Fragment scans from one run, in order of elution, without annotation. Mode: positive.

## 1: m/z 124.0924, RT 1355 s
Large, 20-100%	122.1024 124.0931
Medium, 5-20%	62.9325 64.9304
Small, 0-5%	77.0429 79.0587 82.0692 83.0651 106.0703 107.0768 121.9728

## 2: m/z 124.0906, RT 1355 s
Large, 20-100%	122.1026 124.0931
Medium, 5-20%	64.9308 83.0648
Small, 0-5%	62.9323 77.0425 79.0582 82.0693 106.0706 107.0780 121.9722

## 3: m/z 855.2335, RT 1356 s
Large, 20-100%	855.2338
Small, 0-5%	226.9616

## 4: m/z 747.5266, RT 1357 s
Large, 20-100%	747.5253
Small, 0-5%	85.0330 93.0749 95.0909 491.2790 492.2810 497.3257 745.6197

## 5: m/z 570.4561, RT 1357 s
Large, 20-100%	124.1183 256.1650 283.2748 288.1921 356.3300 570.4561
Medium, 5-20%	81.0740 100.0805 107.0909 109.1068 118.0917 123.1232 284.2779 357.3337

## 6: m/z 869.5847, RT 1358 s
Large, 20-100%	487.2662 488.2692 591.2797 593.2953 869.5851
Medium, 5-20%	444.2469 445.2534 459.2345 459.2705 460.2402 473.2505 474.2569 531.2576 592.2859

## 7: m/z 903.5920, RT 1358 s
Large, 20-100%	451.2279 465.2442 503.2618 537.2672 538.2743 625.2860 626.2907 885.5810 886.5826 903.5912
Medium, 5-20%	420.2452 421.2531 493.2771 504.2650

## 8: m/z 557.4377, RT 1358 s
Large, 20-100%	557.4368
Medium, 5-20%	555.4924
Small, 0-5%	307.2397 329.2229

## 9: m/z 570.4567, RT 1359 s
Large, 20-100%	124.1181 256.1653 283.2751 284.2777 288.1923 356.3301 570.4559
Medium, 5-20%	81.0744 100.0804 107.0904 118.0922 123.1228 125.1216 357.3321

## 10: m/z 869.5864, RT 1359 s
Large, 20-100%	487.2669 488.2699 869.5852
Medium, 5-20%	444.2469 445.2538 459.2334 459.2693 460.2408 473.2501 474.2574 531.2576 591.2808 592.2844 593.2950

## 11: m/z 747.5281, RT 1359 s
Large, 20-100%	747.5261
Medium, 5-20%	491.2789 609.4673 610.4733
Small, 0-5%	745.6150

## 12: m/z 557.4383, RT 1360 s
Large, 20-100%	557.4373
Medium, 5-20%	273.1926 555.4944
Small, 0-5%	329.2209

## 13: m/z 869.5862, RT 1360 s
Large, 20-100%	487.2670 869.5851
Medium, 5-20%	444.2464 445.2535 459.2341 459.2697 460.2411 461.2478 473.2503 474.2563 488.2706 531.2573 591.2805 593.2953

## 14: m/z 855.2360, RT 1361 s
Large, 20-100%	855.2347
Medium, 5-20%	226.9614
Small, 0-5%	90.9811

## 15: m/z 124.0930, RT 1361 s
Large, 20-100%	122.1025 124.0931
Medium, 5-20%	62.9324 64.9308
Small, 0-5%	82.0695 83.0646 106.0707 107.0774

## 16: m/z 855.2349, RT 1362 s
Large, 20-100%	855.2344
Medium, 5-20%	90.9815 226.9613

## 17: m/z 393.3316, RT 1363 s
Large, 20-100%	324.2590 325.2638 393.3319
Small, 0-5%	323.2504 326.2679

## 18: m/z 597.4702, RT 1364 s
Large, 20-100%	597.4702
Medium, 5-20%	595.4055
Small, 0-5%	105.0747

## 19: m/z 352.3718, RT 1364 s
Large, 20-100%	352.3714
Medium, 5-20%	86.1010

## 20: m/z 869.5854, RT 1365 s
Large, 20-100%	487.2673 869.5858
Medium, 5-20%	444.2471 445.2538 459.2352 459.2713 460.2401 473.2505 474.2566 488.2701 531.2581 532.2638 591.2811 593.2947

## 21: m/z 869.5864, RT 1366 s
Large, 20-100%	487.2668 869.5858
Medium, 5-20%	444.2469 445.2538 459.2346 459.2713 460.2410 473.2506 474.2566 488.2700 531.2581 591.2809 592.2834 593.2948

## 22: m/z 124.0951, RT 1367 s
Large, 20-100%	122.1027 124.0932
Medium, 5-20%	62.9328 64.9308 83.0651
Small, 0-5%	106.0707 107.0773 121.9720

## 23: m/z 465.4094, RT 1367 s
Large, 20-100%	181.1282 465.4087
Medium, 5-20%	182.1317 463.3192 463.3922
Small, 0-5%	463.4303

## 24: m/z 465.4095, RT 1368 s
Large, 20-100%	181.1285 465.4091
Medium, 5-20%	182.1316
Small, 0-5%	379.3329 463.3200 463.3925

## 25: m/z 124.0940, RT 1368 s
Large, 20-100%	122.1026 124.0933
Medium, 5-20%	62.9325 64.9309 83.0649
Small, 0-5%	79.0586 82.0700 106.0707 107.0778 120.0864

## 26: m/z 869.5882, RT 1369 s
Large, 20-100%	487.2674 869.5864
Medium, 5-20%	444.2471 445.2552 459.2343 459.2705 460.2409 473.2502 474.2569 488.2700 531.2579 591.2811 592.2851 593.2967

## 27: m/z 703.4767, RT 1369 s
Large, 20-100%	635.4874 636.4910
Medium, 5-20%	90.9808 637.4926
Small, 0-5%	123.0478

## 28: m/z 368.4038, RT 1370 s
Large, 20-100%	368.4038
Small, 0-5%	130.1658 312.3385

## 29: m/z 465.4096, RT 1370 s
Large, 20-100%	181.1285 465.4093
Medium, 5-20%	463.3224
Small, 0-5%	182.1327 379.3321 463.3925 463.4301

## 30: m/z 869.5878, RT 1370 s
Large, 20-100%	487.2669 869.5866
Medium, 5-20%	444.2478 445.2545 459.2349 459.2708 460.2402 473.2504 474.2568 488.2699 531.2574 591.2814 592.2842 593.2946

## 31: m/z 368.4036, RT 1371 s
Large, 20-100%	368.4033
Small, 0-5%	88.0802 102.0964 130.1655 256.2751 312.3404

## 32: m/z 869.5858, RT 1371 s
Large, 20-100%	487.2677 488.2705 869.5854
Medium, 5-20%	444.2470 445.2547 459.2352 459.2712 472.2433 473.2503 474.2573 531.2579 532.2635 591.2808 592.2850

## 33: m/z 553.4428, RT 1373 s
Large, 20-100%	553.4427
Medium, 5-20%	81.0744 123.1229 138.1339

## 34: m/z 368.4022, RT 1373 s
Large, 20-100%	368.4035
Small, 0-5%	130.1655

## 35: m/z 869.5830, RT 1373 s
Large, 20-100%	487.2672 869.5865
Medium, 5-20%	444.2475 445.2549 459.2354 459.2712 460.2398 472.2439 473.2510 474.2573 488.2704 531.2578 532.2637 591.2807

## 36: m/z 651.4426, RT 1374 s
Large, 20-100%	583.4531 584.4573
Medium, 5-20%	90.9813 585.4596 596.4047 597.4072

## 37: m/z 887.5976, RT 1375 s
Large, 20-100%	503.2623 591.2798 592.2831 609.2902 610.2945 887.5950
Medium, 5-20%	457.2548 475.2297 477.2438 489.2450 504.2647 608.2828 869.5839 870.5864

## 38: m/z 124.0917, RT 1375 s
Large, 20-100%	122.1025 124.0929
Medium, 5-20%	62.9326 64.9308 83.0647 106.0705
Small, 0-5%	77.0428 79.0586 82.0691 107.0781 121.9727

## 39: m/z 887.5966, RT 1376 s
Large, 20-100%	503.2615 591.2809 592.2838 609.2906 887.5955
Medium, 5-20%	430.2302 457.2556 475.2282 476.2362 504.2650 531.2585 610.2930 869.5856 870.5881

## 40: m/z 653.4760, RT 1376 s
Large, 20-100%	583.4536 584.4570 596.4042 597.4077 653.4763
Medium, 5-20%	541.3468 585.4601 598.4112
Small, 0-5%	90.9812

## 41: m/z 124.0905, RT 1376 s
Large, 20-100%	122.1024 124.0929
Medium, 5-20%	62.9325 64.9308 83.0651
Small, 0-5%	77.0431 79.0588 82.0694 106.0701 107.0778 121.9720

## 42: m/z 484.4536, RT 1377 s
Large, 20-100%	142.1296 174.1568 311.3073 484.4528
Medium, 5-20%	124.1183 143.1331 312.3111 384.3616
Small, 0-5%	74.0638 100.0809 118.0914 175.1609 344.3296 385.3656

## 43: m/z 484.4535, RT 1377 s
Large, 20-100%	142.1294 174.1568 311.3073 484.4542
Medium, 5-20%	74.0639 124.1183 143.1328 175.1605 312.3102 384.3628
Small, 0-5%	86.0646 100.0805 118.0922 344.3296

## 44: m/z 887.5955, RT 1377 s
Large, 20-100%	503.2624 591.2810 592.2838 609.2913 887.5959
Medium, 5-20%	444.2462 457.2534 475.2291 476.2363 504.2653 608.2829 610.2944 869.5865 870.5901

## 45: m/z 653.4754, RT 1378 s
Large, 20-100%	596.4042 597.4088 653.4769
Medium, 5-20%	541.3480 583.4529 584.4566 585.4681 598.4113
Small, 0-5%	432.3161 586.4731

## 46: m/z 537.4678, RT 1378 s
Large, 20-100%	281.2201 537.4677
Medium, 5-20%	282.2239

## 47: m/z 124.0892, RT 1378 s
Large, 20-100%	122.1024 124.0930
Medium, 5-20%	62.9324 64.9310 79.0585 83.0646
Small, 0-5%	106.0703 107.0779 121.9720

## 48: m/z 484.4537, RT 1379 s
Large, 20-100%	142.1295 174.1571 311.3073 484.4539
Medium, 5-20%	143.1329 312.3106 384.3625
Small, 0-5%	74.0640 86.0646 100.0807 118.0921 124.1183 175.1605 344.3292

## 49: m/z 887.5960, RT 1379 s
Large, 20-100%	503.2612 591.2805 592.2836 609.2911 887.5963
Medium, 5-20%	444.2466 475.2301 476.2359 477.2433 488.2371 489.2436 504.2645 610.2941 869.5844

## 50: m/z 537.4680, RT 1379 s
Large, 20-100%	281.2203 537.4678
Medium, 5-20%	282.2242

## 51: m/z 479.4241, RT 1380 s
Large, 20-100%	195.1442 479.4243
Medium, 5-20%	196.1473

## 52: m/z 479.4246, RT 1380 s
Large, 20-100%	195.1444 479.4244
Medium, 5-20%	196.1477

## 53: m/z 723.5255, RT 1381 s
Large, 20-100%	723.5256
Small, 0-5%	69.0369 73.0323 85.0325 97.0333 469.2940 495.3096 496.3142

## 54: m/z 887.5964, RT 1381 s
Large, 20-100%	503.2620 591.2808 592.2838 609.2912 887.5959
Medium, 5-20%	457.2560 475.2299 476.2361 485.2514 504.2653 531.2572 610.2949 869.5858 870.5894

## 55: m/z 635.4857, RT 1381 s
Large, 20-100%	635.4869
Medium, 5-20%	325.2271
Small, 0-5%	311.2711 326.2304 333.2535 357.2159 381.2552 633.4759

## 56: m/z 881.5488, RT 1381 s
Large, 20-100%	433.2544 445.2181 447.2324 459.2347 460.2411 461.2485 505.2401 533.2727 534.2759 593.2957 594.3000 863.5377 864.5406 881.5488

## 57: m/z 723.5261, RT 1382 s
Large, 20-100%	723.5263
Medium, 5-20%	495.3109
Small, 0-5%	73.0325 85.0328 95.0905 97.0333 101.0286 469.2950 470.2982 496.3146

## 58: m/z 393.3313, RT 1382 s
Large, 20-100%	124.1181 136.0588 324.2588 325.2638 368.3667 393.3316
Medium, 5-20%	123.1229 138.0555 311.3072 326.2682 369.3699
Small, 0-5%	81.0744 102.0968 323.2507

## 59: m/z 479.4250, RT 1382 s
Large, 20-100%	195.1443 479.4253
Medium, 5-20%	196.1477

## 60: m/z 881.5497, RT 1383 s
Large, 20-100%	431.2025 433.2540 445.2184 446.2248 459.2348 460.2417 461.2488 505.2411 533.2733 593.2959 594.2999 863.5385 864.5417 881.5488

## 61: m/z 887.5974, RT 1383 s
Large, 20-100%	503.2638 591.2828 592.2859 609.2934 887.5999
Medium, 5-20%	457.2576 475.2310 476.2376 504.2669 531.2595 608.2853 610.2964 869.5883 870.5929

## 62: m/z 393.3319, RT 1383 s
Large, 20-100%	124.1181 136.0592 324.2596 325.2639 393.3321
Medium, 5-20%	123.1232 138.0561 311.3071 368.3679
Small, 0-5%	102.0968 125.1217 323.2514 326.2597 369.3698

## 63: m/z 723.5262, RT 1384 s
Large, 20-100%	723.5267
Medium, 5-20%	495.3113
Small, 0-5%	67.0580 69.0373 69.0736 73.0322 81.0739 85.0330 91.0437 95.0906 97.0334 101.0284 469.2953 496.3150

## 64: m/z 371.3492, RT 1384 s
Large, 20-100%	69.0736 303.2843
Medium, 5-20%	71.0894 85.1055 99.1219 301.2681 304.2880 369.3125
Small, 0-5%	70.0772 113.1381 369.4436

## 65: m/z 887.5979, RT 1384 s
Large, 20-100%	503.2626 591.2811 592.2839 609.2918 887.5968
Medium, 5-20%	430.2310 475.2302 476.2369 504.2657 531.2579 608.2844 610.2952 869.5864 870.5901

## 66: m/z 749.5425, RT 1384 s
Large, 20-100%	749.5427
Medium, 5-20%	495.3113
Small, 0-5%	67.0578 69.0377 73.0325 81.0743 85.0331 97.0335 496.3150

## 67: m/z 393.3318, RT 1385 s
Large, 20-100%	324.2593 325.2640 393.3319
Medium, 5-20%	123.1231 124.1183 136.0591 368.3673
Small, 0-5%	138.0565 323.2520 326.2628

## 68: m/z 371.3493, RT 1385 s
Large, 20-100%	69.0736 303.2838
Medium, 5-20%	71.0893 85.1059 301.2682 369.3119
Small, 0-5%	70.0774 99.1215 113.1383 127.1547 304.2879 369.4423

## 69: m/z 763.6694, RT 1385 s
Large, 20-100%	393.3315 394.3347
Medium, 5-20%	324.2589 325.2637
Small, 0-5%	395.3312

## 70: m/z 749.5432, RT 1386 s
Large, 20-100%	749.5419
Medium, 5-20%	495.3106
Small, 0-5%	69.0373 69.0733 73.0327 83.0896 85.0331 95.0902 97.0335 496.3121 611.4844 612.4883

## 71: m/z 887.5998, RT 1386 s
Large, 20-100%	503.2624 591.2808 592.2843 609.2914 887.5974
Medium, 5-20%	475.2302 476.2371 489.2448 504.2666 531.2575 608.2836 610.2946 869.5856 870.5897

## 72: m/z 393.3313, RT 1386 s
Large, 20-100%	324.2592 325.2638 393.3317
Medium, 5-20%	124.1183 136.0591 323.2509 368.3672
Small, 0-5%	123.1232 138.0563 326.2576

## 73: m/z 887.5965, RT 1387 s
Large, 20-100%	503.2623 591.2809 592.2844 609.2913 887.5959
Medium, 5-20%	457.2551 475.2308 476.2364 504.2656 531.2579 608.2839 610.2941 869.5858 870.5887

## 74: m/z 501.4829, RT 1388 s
Large, 20-100%	499.4665 501.4823
Small, 0-5%	130.1655

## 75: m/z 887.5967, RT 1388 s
Large, 20-100%	503.2631 591.2817 592.2849 609.2923 887.5981
Medium, 5-20%	457.2555 475.2308 476.2369 504.2665 531.2586 608.2846 610.2958 869.5867 870.5898

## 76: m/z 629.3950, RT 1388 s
Large, 20-100%	629.3950
Medium, 5-20%	559.4537 627.5550
Small, 0-5%	560.4578 627.6260

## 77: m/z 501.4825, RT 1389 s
Large, 20-100%	501.4825
Medium, 5-20%	499.4671
Small, 0-5%	130.1648

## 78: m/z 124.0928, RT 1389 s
Large, 20-100%	122.1024 124.0932
Medium, 5-20%	62.9326 64.9308 83.0647 106.0706
Small, 0-5%	77.0429 79.0585 107.0777 121.9720

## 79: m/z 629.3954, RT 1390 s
Large, 20-100%	559.4537 629.3946
Medium, 5-20%	560.4566 627.6276
Small, 0-5%	90.9816 561.4592 627.5532

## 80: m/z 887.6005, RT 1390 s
Large, 20-100%	503.2625 591.2814 592.2845 609.2922 887.5980
Medium, 5-20%	457.2549 475.2301 476.2366 504.2658 531.2582 608.2843 610.2953 869.5867 870.5896

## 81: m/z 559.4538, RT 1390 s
Large, 20-100%	293.1383 557.5095 559.4529
Medium, 5-20%	124.0930 294.1405

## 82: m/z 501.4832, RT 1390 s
Large, 20-100%	501.4827
Medium, 5-20%	499.4658

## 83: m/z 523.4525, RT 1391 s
Large, 20-100%	267.2043 523.4518
Medium, 5-20%	268.2076

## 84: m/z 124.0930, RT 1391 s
Large, 20-100%	122.1025 124.0932
Medium, 5-20%	62.9326 64.9306
Small, 0-5%	77.0427 79.0588 82.0694 83.0649 106.0706 107.0775 121.9720

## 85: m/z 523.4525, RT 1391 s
Large, 20-100%	267.2043 523.4518
Medium, 5-20%	268.2078

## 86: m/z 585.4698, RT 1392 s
Large, 20-100%	585.4693
Small, 0-5%	105.0754

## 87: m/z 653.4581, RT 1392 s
Large, 20-100%	585.4688 586.4718
Medium, 5-20%	90.9814 587.4744 594.3873 595.3922
Small, 0-5%	651.4587

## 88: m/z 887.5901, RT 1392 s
Large, 20-100%	503.2622 591.2808 592.2836 609.2914 887.5967
Medium, 5-20%	475.2299 476.2363 488.2377 504.2656 531.2578 608.2842 610.2947 869.5853 870.5892

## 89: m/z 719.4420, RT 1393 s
Large, 20-100%	585.4703 719.4418
Medium, 5-20%	418.2307 431.2021 432.2094 433.2551 445.2191 446.2237 447.2324 459.2358 460.2426 461.2483 462.2524 586.4731

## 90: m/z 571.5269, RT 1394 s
Large, 20-100%	571.5262
Medium, 5-20%	489.3859 569.5107
Small, 0-5%	95.0905 119.0922 124.0933 177.1716 389.2226

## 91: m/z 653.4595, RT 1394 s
Large, 20-100%	585.4700 586.4734
Medium, 5-20%	90.9812 587.4775 594.3884 595.3909 651.4628 653.4680
Small, 0-5%	596.3971

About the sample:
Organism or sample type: Pseudo-nitzschia multistriata
Instrument: Bruker Daltonics maXis series
Sample: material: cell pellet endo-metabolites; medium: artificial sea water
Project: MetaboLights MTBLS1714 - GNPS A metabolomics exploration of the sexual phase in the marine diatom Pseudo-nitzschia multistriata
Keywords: GNPS Metabolomics MetaboLights
